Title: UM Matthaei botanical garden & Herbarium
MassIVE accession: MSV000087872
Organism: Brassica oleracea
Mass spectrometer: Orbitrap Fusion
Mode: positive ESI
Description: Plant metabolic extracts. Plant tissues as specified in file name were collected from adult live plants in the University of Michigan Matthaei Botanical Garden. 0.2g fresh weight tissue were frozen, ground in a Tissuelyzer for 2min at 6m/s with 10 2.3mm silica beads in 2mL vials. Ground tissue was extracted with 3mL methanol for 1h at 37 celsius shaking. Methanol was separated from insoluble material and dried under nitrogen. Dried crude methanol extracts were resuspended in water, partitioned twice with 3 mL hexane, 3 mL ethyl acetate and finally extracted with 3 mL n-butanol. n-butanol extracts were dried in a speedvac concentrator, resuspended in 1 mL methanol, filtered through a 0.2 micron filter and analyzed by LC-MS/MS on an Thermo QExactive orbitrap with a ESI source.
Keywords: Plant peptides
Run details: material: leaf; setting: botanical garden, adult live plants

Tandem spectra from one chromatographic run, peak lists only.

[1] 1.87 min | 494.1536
152.0377 / 100
88.0398 / 53
152.0560 / 18

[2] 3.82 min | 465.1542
303.1333 / 100
162.0548 / 13
465.1524 / 12
303.0992 / 11
261.1233 / 9
142.0862 / 8
140.0706 / 4
279.1337 / 4
302.0959 / 4
286.1066 / 4
85.0289 / 3
285.1229 / 3

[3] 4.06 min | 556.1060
162.0370 / 100
410.0911 / 21
127.0390 / 17
145.0495 / 10
85.0289 / 9
508.2080 / 6
159.0287 / 5
312.8983 / 5
178.0547 / 4
59.0641 / 4

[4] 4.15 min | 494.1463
494.1446 / 100
430.1471 / 92
335.3929 / 9
86.0969 / 6
374.0831 / 4
241.1048 / 4
335.3571 / 3
235.1061 / 3
282.8746 / 3
273.9517 / 3
385.7952 / 3
66.0451 / 3
53.9206 / 2

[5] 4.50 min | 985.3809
985.3771 / 100
746.2522 / 9
688.9092 / 7
684.2610 / 6
367.1506 / 6
746.3696 / 6
82.9227 / 6
637.3945 / 5
132.9771 / 5
269.2154 / 5
93.1202 / 5
108.9278 / 5

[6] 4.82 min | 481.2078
137.0631 / 100
289.0527 / 40
481.2032 / 19
73.0654 / 18
119.0525 / 8
55.0550 / 4
245.0634 / 2
289.0852 / 2

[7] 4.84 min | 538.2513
136.0617 / 100
97.0652 / 18
438.1609 / 15
250.1295 / 13
376.1602 / 11
394.1711 / 8
538.2504 / 8
294.1193 / 7
241.1072 / 6
127.0388 / 6
232.1193 / 5
115.0753 / 5
259.1182 / 4
420.1520 / 4
97.0287 / 3
299.0625 / 3
301.0605 / 2

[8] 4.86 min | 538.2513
136.0618 / 100
97.0653 / 15
250.1300 / 14
394.1718 / 12
438.1646 / 12
538.2498 / 9
376.1613 / 9
294.1201 / 7
241.1066 / 6
232.1187 / 5
259.1175 / 4
115.0758 / 4
97.0289 / 4
127.0397 / 3
301.0607 / 3
167.0553 / 3
206.8521 / 3
299.0603 / 3

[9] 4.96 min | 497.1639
497.1593 / 100
321.1303 / 26
453.1691 / 11
277.1385 / 6
467.1882 / 4
411.1637 / 4
363.1401 / 4
289.0510 / 3
393.1589 / 2
199.0214 / 2
147.8397 / 2
158.9972 / 2
149.1546 / 2
177.0067 / 2
68.0457 / 2

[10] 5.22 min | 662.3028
152.0566 / 100
472.1669 / 29
191.1430 / 12
136.0614 / 10
454.1575 / 9
662.3026 / 6
342.1917 / 5
436.1448 / 5
97.0652 / 4
121.1013 / 3
147.1163 / 3
241.1062 / 2
108.0209 / 2
61.9973 / 2

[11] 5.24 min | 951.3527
409.1530 / 100
451.1633 / 84
469.1738 / 37
427.1645 / 33
821.3658 / 17
511.1859 / 15
307.1204 / 14
863.3722 / 11
191.1433 / 7
261.0279 / 7
349.1323 / 7
325.1319 / 7
493.1750 / 6
495.1557 / 6
391.1431 / 6
219.0191 / 4
201.0073 / 3
375.1095 / 3

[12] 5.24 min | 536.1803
409.1527 / 100
427.1635 / 34
299.0612 / 29
191.1430 / 19
451.1641 / 18
307.1215 / 18
167.0553 / 13
244.9962 / 10
415.0359 / 8
173.0126 / 5
375.1103 / 4
158.9964 / 4
82.9170 / 4
359.0273 / 4
503.1104 / 4
344.9759 / 4
469.1745 / 4
116.9873 / 4

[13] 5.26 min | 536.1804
409.1527 / 100
299.0616 / 78
427.1639 / 45
191.1433 / 26
451.1635 / 24
415.0356 / 21
167.0555 / 19
307.1216 / 14
359.0287 / 9
325.1321 / 7
239.0950 / 7
509.1022 / 7
331.7483 / 7
304.0540 / 6
223.0615 / 6
73.0258 / 6
495.1515 / 6
116.9941 / 6

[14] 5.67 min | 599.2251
130.0651 / 100
320.1120 / 26
262.1078 / 7
308.1140 / 6
527.2192 / 3
494.7331 / 3
85.0289 / 3
61.0688 / 2

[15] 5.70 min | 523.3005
523.2989 / 100
461.2998 / 16
505.2848 / 11
435.2473 / 7
506.2757 / 3
349.2113 / 3
487.2753 / 2
376.2507 / 2
462.2595 / 2
440.6646 / 2
432.0265 / 2
274.2074 / 2

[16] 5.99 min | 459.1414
250.0894 / 100
173.0961 / 83
459.1405 / 61
73.0113 / 52
135.0804 / 13
207.0834 / 12
145.1007 / 5
147.0803 / 5
145.0645 / 3
155.0853 / 3

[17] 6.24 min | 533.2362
533.2354 / 100
393.1880 / 91
343.0992 / 11
203.0528 / 6
86.0971 / 3
320.2231 / 2
448.2995 / 2
426.8557 / 2

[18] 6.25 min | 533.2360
533.2354 / 100
393.1879 / 75
343.0990 / 12
229.9199 / 6
312.0704 / 6
86.0968 / 6
281.9831 / 5
74.0480 / 5
61.9020 / 4

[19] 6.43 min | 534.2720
534.2708 / 100
184.0732 / 13
476.2278 / 11
136.0616 / 4
82.9234 / 2
275.8040 / 2
228.9659 / 2

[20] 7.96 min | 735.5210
223.1300 / 100
177.0882 / 78
193.1195 / 70
253.1404 / 25
207.0987 / 22
269.1718 / 16
184.0733 / 11
239.1611 / 6
131.1066 / 6
59.0499 / 4
267.1555 / 3
339.2131 / 3
209.1506 / 3

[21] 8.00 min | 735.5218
223.1301 / 100
177.0883 / 76
193.1196 / 74
207.0988 / 22
253.1405 / 22
184.0732 / 13
269.1718 / 13
239.1611 / 6
131.1067 / 6
59.0499 / 4
267.1554 / 3
209.1502 / 3
339.2141 / 3
309.2021 / 2
185.0764 / 2

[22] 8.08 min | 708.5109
551.3287 / 100
495.2658 / 98
607.3909 / 86
663.4534 / 59
439.2026 / 12

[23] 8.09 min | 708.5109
551.3285 / 100
495.2657 / 94
607.3907 / 91
663.4529 / 58
439.2030 / 11
57.0703 / 2

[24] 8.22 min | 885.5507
607.2543 / 100
885.5475 / 79
547.2333 / 69
606.2463 / 21
857.5565 / 10
579.2591 / 8
593.2756 / 8
867.5371 / 6
533.2567 / 4
767.2905 / 3
807.3204 / 3
592.2670 / 3
689.2415 / 2
575.2242 / 2

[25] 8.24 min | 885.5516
607.2543 / 100
885.5474 / 83
547.2335 / 63
606.2465 / 20
857.5573 / 11
593.2757 / 9
579.2591 / 7
867.5352 / 5
533.2573 / 4
767.2889 / 3
807.3213 / 3
689.2432 / 3
592.2662 / 2

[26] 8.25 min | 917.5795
639.2818 / 100
579.2615 / 65
551.2659 / 54
917.5717 / 53
607.2548 / 47
565.2447 / 39
885.5509 / 37
552.2750 / 35
503.2440 / 24
606.2473 / 15
521.2542 / 13
621.2336 / 12
580.2712 / 10
799.5477 / 10
547.2329 / 9
520.2476 / 6
480.2508 / 6
858.5558 / 5

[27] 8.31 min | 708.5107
551.3281 / 100
495.2654 / 92
607.3905 / 90
663.4528 / 58
439.2032 / 12

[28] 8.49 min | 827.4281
577.2344 / 100
827.4276 / 87
571.1878 / 44
282.9791 / 26
313.2723 / 17
300.9890 / 15
589.1981 / 12
289.1472 / 10
307.2264 / 9
595.2458 / 8
264.9692 / 7
341.0214 / 7
618.2639 / 5
567.4406 / 5
81.0704 / 5
184.0724 / 5
747.5195 / 4
780.1516 / 4

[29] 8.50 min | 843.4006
313.2733 / 100
305.1196 / 85
611.2185 / 59
372.9886 / 54
307.2267 / 53
587.1622 / 38
298.9519 / 26
605.1738 / 19
379.1566 / 16
354.9776 / 15
262.9319 / 13
336.9671 / 12
593.2098 / 12
280.9410 / 12
198.9682 / 10
385.2020 / 10
361.1448 / 6
184.0729 / 6

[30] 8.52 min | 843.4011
313.2728 / 100
305.1198 / 99
611.2173 / 71
372.9888 / 68
307.2264 / 59
587.1592 / 37
298.9513 / 35
605.1704 / 32
379.1566 / 21
354.9781 / 17
336.9667 / 17
593.2076 / 14
262.9310 / 13
280.9409 / 11
198.9690 / 9
545.4557 / 8
318.9570 / 8
747.5815 / 8

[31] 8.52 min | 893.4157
333.1508 / 100
335.2574 / 76
615.1929 / 39
633.1996 / 30
354.9773 / 28
372.9883 / 28
407.1886 / 19
298.9509 / 17
747.4200 / 12
336.9677 / 7
746.2127 / 6
643.6789 / 6
337.2747 / 5
314.2475 / 5
243.1078 / 5
377.3141 / 5
535.7885 / 5
534.5084 / 5
